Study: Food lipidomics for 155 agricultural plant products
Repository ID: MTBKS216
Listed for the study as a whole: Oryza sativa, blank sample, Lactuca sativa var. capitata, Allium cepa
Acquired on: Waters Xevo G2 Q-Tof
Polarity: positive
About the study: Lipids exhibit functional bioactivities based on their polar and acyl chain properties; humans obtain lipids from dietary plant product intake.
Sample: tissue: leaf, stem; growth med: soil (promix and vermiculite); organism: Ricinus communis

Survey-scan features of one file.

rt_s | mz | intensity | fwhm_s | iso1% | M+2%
134 | 424.349 | 7.1e2 | 3 | - | -
134 | 704.510 | 4.0e2 | 6 | - | -
135 | 410.330 | 7.9e2 | 4 | - | -
135 | 170.133 | 7.6e2 | 13 | - | -
135 | 283.245 | 7.0e2 | 5 | - | -
135 | 660.479 | 4.9e2 | 4 | - | -
135 | 356.292 | 4.7e2 | 5 | - | -
135 | 704.479 | 1.6e3 | 5 | 39 | -
135 | 763.463 | 5.9e2 | 4 | - | -
135 | 181.125 | 3.7e2 | 8 | - | -
135 | 564.403 | 3.1e2 | 6 | - | -
136 | 263.238 | 1.8e3 | 8 | - | -
136 | 758.511 | 1.1e3 | 6 | - | -
136 | 256.263 | 1.1e3 | 5 | - | -
136 | 377.266 | 7.8e2 | 7 | - | -
136 | 188.963 | 4.8e2 | 7 | - | -
136 | 424.775 | 3.4e2 | 9 | - | -
137 | 355.284 | 1.7e3 | 8 | - | -
137 | 662.441 | 1.2e3 | 5 | 35 | -
137 | 337.272 | 1.2e3 | 8 | - | -
137 | 1375.117 | 7.0e2 | 5 | - | -
137 | 185.120 | 6.6e2 | 4 | - | -
137 | 372.312 | 5.2e2 | 5 | - | -
137 | 763.447 | 4.4e2 | 5 | - | -
138 | 1376.778 | 1.3e3 | 4 | - | -
138 | 1375.087 | 1.2e3 | 4 | 237 | -
138 | 332.283 | 4.3e2 | 5 | - | -
138 | 565.400 | 4.3e2 | 7 | - | -
138 | 199.173 | 3.4e2 | 10 | - | -
140 | 149.020 | 5.1e2 | 5 | - | -
140 | 634.410 | 4.4e2 | 2 | - | -
140 | 529.391 | 1.6e3 | 6 | - | -
140 | 721.479 | 1.1e3 | 6 | - | -
140 | 632.446 | 8.1e2 | 3 | - | -
140 | 691.440 | 4.7e2 | 7 | - | -
140 | 678.432 | 1.8e3 | 3 | 45 | -
140 | 732.430 | 1.1e3 | 4 | 54 | -
140 | 740.469 | 3.7e2 | 2 | - | -
140 | 391.287 | 3.6e2 | 3 | - | -
140 | 352.323 | 3.1e2 | 3 | - | -
141 | 547.392 | 6.2e2 | 2 | - | -
141 | 1035.585 | 4.8e2 | 5 | - | -
141 | 660.466 | 4.0e2 | 5 | - | -
141 | 530.384 | 3.6e2 | 2 | - | -
141 | 207.156 | 3.3e2 | 3 | - | -
141 | 1035.333 | 3.2e2 | 2 | - | -
141 | 826.510 | 3.2e2 | 4 | - | -
141 | 277.254 | 1.4e3 | 5 | - | -
141 | 629.450 | 8.8e2 | 5 | - | -
141 | 424.768 | 3.5e2 | 5 | - | -
141 | 1376.752 | 3.0e2 | 1 | - | -
141 | 647.460 | 1.7e3 | 7 | 36 | -
141 | 728.486 | 8.9e2 | 1 | - | -
141 | 171.149 | 6.9e2 | 10 | - | -
141 | 603.418 | 4.2e2 | 2 | - | -
141 | 867.527 | 3.6e2 | 5 | - | -
141 | 169.138 | 3.2e2 | 4 | - | -
141 | 617.424 | 1.4e3 | 2 | - | -
141 | 633.396 | 7.0e2 | 2 | - | -
141 | 199.167 | 3.6e2 | 1 | - | -
142 | 866.547 | 8.3e2 | 2 | 37 | -
142 | 149.028 | 3.1e2 | 7 | - | -
142 | 257.269 | 1.0e3 | 2 | - | -
142 | 632.416 | 5.9e2 | 2 | - | -
142 | 339.294 | 5.3e2 | 2 | - | -
142 | 939.757 | 3.2e2 | 2 | - | -
142 | 616.405 | 1.6e3 | 2 | - | -
142 | 727.487 | 9.4e2 | 3 | - | -
142 | 581.393 | 8.8e2 | 2 | - | -
142 | 1252.681 | 3.3e2 | 4 | - | -
143 | 721.467 | 7.5e2 | 6 | 70 | -
143 | 559.398 | 6.0e2 | 5 | - | -
143 | 169.132 | 3.8e2 | 3 | - | -
143 | 940.007 | 3.1e2 | 2 | - | -
143 | 165.067 | 1.7e3 | 9 | - | -
143 | 585.428 | 1.4e3 | 4 | 29 | -
143 | 580.392 | 9.6e2 | 3 | - | -
143 | 357.298 | 8.7e2 | 4 | - | -
143 | 702.468 | 6.4e2 | 7 | 73 | 54
143 | 559.408 | 3.5e2 | 4 | - | -
144 | 866.524 | 6.9e2 | 5 | - | -
144 | 568.418 | 5.1e2 | 5 | - | -
144 | 129.104 | 4.3e2 | 7 | - | -
144 | 271.280 | 3.5e2 | 5 | - | -
145 | 524.373 | 8.8e2 | 5 | - | -
145 | 190.959 | 7.9e2 | 24 | - | -
145 | 427.347 | 3.5e2 | 5 | - | -
145 | 772.526 | 3.0e2 | 6 | - | -
145 | 207.163 | 2.8e2 | 7 | - | -
146 | 680.489 | 1.5e3 | 6 | - | -
146 | 363.287 | 1.5e3 | 4 | - | -
146 | 440.371 | 6.2e2 | 4 | - | -
147 | 624.438 | 7.1e2 | 5 | - | -
147 | 207.159 | 4.4e2 | 5 | - | -
147 | 620.447 | 4.2e2 | 5 | - | -
147 | 414.348 | 3.8e2 | 4 | - | -
148 | 295.268 | 1.3e3 | 7 | - | -
148 | 391.283 | 3.7e2 | 8 | - | -
148 | 425.276 | 3.6e2 | 7 | - | -
149 | 339.288 | 8.2e2 | 9 | - | -
